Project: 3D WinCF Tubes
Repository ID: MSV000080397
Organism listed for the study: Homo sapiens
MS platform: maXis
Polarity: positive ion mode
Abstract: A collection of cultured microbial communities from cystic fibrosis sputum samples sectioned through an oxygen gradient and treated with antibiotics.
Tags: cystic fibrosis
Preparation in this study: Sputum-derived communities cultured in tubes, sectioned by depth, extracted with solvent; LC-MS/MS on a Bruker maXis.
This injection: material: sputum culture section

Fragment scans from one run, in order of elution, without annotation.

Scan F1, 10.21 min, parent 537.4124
> 30 %: 537.413
5–30 %: 282.274	255.152	535.392	101.064	149.024	256.268	477.361	179.110	95.127	159.117	410.190	179.067	294.870
≤ 5 %: 165.159	265.292	469.368	127.074

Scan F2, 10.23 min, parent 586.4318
> 30 %: 211.058	213.073	193.048
5–30 %: 225.074	267.120	335.221	195.064	177.086	193.121	137.057	183.060	197.075	222.106	179.070	545.362	341.191	229.073	285.132

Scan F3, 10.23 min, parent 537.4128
> 30 %: 537.411
5–30 %: 299.306	95.085	521.305	283.285	479.291	248.202	84.057	268.178	197.110	207.094	282.272	407.301	109.101	238.979	332.305	255.001	311.300

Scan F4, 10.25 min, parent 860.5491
> 30 %: 860.551
5–30 %: 857.585	858.531	856.579	321.133	184.071	381.149	415.174	303.127	731.400	421.247	401.202	415.226	857.512	527.306	381.202	100.070	691.451

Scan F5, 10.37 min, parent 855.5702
> 30 %: 855.571
5–30 %: 421.253	415.219	433.234	489.302	786.506	373.187	706.545	852.592	331.182	220.008	178.119	795.582	477.320	787.507	788.522	157.120	349.140

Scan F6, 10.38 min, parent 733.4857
> 30 %: 733.487
5–30 %: 730.521	589.517	561.340	590.521	279.085	297.096	673.461	731.521	562.336	449.212	675.473	136.118	313.274	184.070	209.095	509.242	618.401

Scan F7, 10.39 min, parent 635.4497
> 30 %: 635.447	633.433	521.306
5–30 %: 409.181	523.322	505.308	522.312	363.171	311.293	339.289	506.359	289.237	408.195	524.321	561.414	175.131	196.143	633.074

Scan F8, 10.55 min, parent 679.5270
> 30 %: 391.259	679.524
5–30 %: 279.129	521.393	465.335	392.263	483.341	595.460	567.400	335.198	519.369	676.433	409.271	251.143	320.149	677.469	309.129	354.212

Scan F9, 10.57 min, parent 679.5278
> 30 %: 391.261	392.261
5–30 %: 465.333	679.529	521.402	279.133	409.273	676.424	595.468	363.268	483.342	353.202	233.128	677.443	393.266	438.339	466.334	549.394

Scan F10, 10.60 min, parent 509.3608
> 30 %: 509.358
5–30 %: 397.237	398.242	154.987	109.086	470.341	469.328	123.079	261.212	507.329	489.353	297.954	149.053	153.053	266.144	361.326	161.087	299.311

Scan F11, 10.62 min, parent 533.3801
> 30 %: 533.380	282.279	191.177
5–30 %: 421.248	265.175	531.354	281.294	473.352	266.175	119.078	471.364	152.149	379.309	378.295	448.460	531.402	283.194	137.095

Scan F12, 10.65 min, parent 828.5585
> 30 %: 828.561	184.071
5–30 %: 337.125	305.977	392.167	760.480	368.204	338.131	768.544	109.001	374.155	478.316	762.495	331.116	375.158	506.365	87.037	640.152

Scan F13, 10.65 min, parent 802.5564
> 30 %: 802.551	738.548	311.114	309.098	184.070	312.109	293.170	367.175	800.526	800.564	741.535	799.541	481.246	305.102
5–30 %: 349.164	669.419	366.158	335.214

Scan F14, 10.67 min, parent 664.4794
> 30 %: 664.481	552.350	265.271	380.204	661.471	492.337
5–30 %: 662.474	549.328	282.273	264.270	493.308	442.235	394.216	239.126	550.343	161.127	207.131	293.213

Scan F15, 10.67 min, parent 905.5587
> 30 %: 905.559	902.596	903.597
5–30 %: 738.557	349.127	901.580	835.640	739.563	577.528	367.132	615.481	865.433	367.179	479.265	400.185	117.082	836.671	165.116

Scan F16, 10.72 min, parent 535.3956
> 30 %: 282.277	535.396	281.296	283.276	299.305
5–30 %: 423.265	533.379	378.314	109.101	135.081	123.110	532.509	382.370	205.190	239.160	125.058	219.174	475.359

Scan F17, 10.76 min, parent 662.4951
> 30 %: 662.493	552.354
5–30 %: 550.365	551.369	553.348	549.485	660.459	438.242	548.361	660.642	549.901	334.202	489.319	195.089	213.066	202.117	183.063	206.128

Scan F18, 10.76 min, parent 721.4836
> 30 %: 719.470	721.485	577.518
5–30 %: 267.086	718.488	666.487	549.480	578.523	265.269	184.070	607.350	542.489	719.568	279.122	285.094	264.267	265.066	421.266

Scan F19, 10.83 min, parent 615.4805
> 30 %: 177.086	337.230	193.115
5–30 %: 469.349	241.064	309.202	223.058	178.086	239.050	194.119	310.206	325.228	149.053	353.256	470.349	497.379	144.029	166.054

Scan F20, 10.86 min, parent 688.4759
> 30 %: 688.472	576.347
5–30 %: 464.227	575.500	549.490	577.347	686.458	686.544	372.159	633.036	338.230	98.914	138.980	237.212	648.256	669.162	163.109	325.125

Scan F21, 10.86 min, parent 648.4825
> 30 %: 406.221	378.230	286.144	190.122	177.084	276.162	193.118	304.151	297.100	309.209	217.119	350.156	648.481	490.343
5–30 %: 226.125	322.164	261.071	279.083

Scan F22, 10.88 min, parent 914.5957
> 30 %: 914.593
5–30 %: 390.192	351.104	378.189	911.715	418.179	419.187	104.004	481.242	759.582	425.175	748.465	439.210	124.081	84.075	550.335	912.624	474.242

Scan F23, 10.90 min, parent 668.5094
> 30 %: 279.084	235.095	297.095
5–30 %: 205.081	217.085	665.473	280.091	261.073	233.077	238.103	666.588	266.098	124.907	369.316	237.107	262.078	212.088	298.126

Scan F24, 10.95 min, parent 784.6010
> 30 %: 184.070
5–30 %: 146.977	253.071	781.574	209.074	184.106	254.068	782.631	575.353	83.077	725.554	455.273	616.576	722.550	257.110	191.024	86.093	247.239

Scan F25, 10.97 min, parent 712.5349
> 30 %: 279.084	297.094	312.140	575.501	233.083	424.261	294.131	641.509	101.064	164.005	396.268	518.492	642.513
5–30 %: 353.162	249.149	335.218	645.548	647.462

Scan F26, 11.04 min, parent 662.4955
> 30 %: 662.497
5–30 %: 550.375	420.305	551.376
≤ 5 %: 421.309	478.315	660.508	81.064	337.158	660.646	552.376	282.280	133.084	366.281	422.230	659.452	97.094	632.442

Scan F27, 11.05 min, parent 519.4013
> 30 %: 519.403
5–30 %: 237.144	121.098	180.093	298.345	181.081	469.381	243.238	144.084	236.071	475.222	227.102	516.490	137.128	321.344	260.785	411.245	477.339

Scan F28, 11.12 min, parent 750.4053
> 30 %: 747.499	748.504	709.381	251.089
5–30 %: 711.379	710.381	687.478	712.376	253.072	233.079	205.081	576.351	269.102	223.092	575.351	746.538	252.091	181.045

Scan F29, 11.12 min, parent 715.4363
> 30 %: 575.501	647.449	648.452	577.517	576.509	164.010
5–30 %: 535.319	89.101	645.532	109.094	213.072	175.128	578.513	603.383	194.997	650.489	205.190	646.561

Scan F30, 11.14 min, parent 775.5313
> 30 %: 775.530
5–30 %: 663.409	308.081	715.492	307.081	86.090	109.099	667.512	664.417	152.119	325.100	773.594	133.103	279.240	428.230	173.074	647.466	127.038
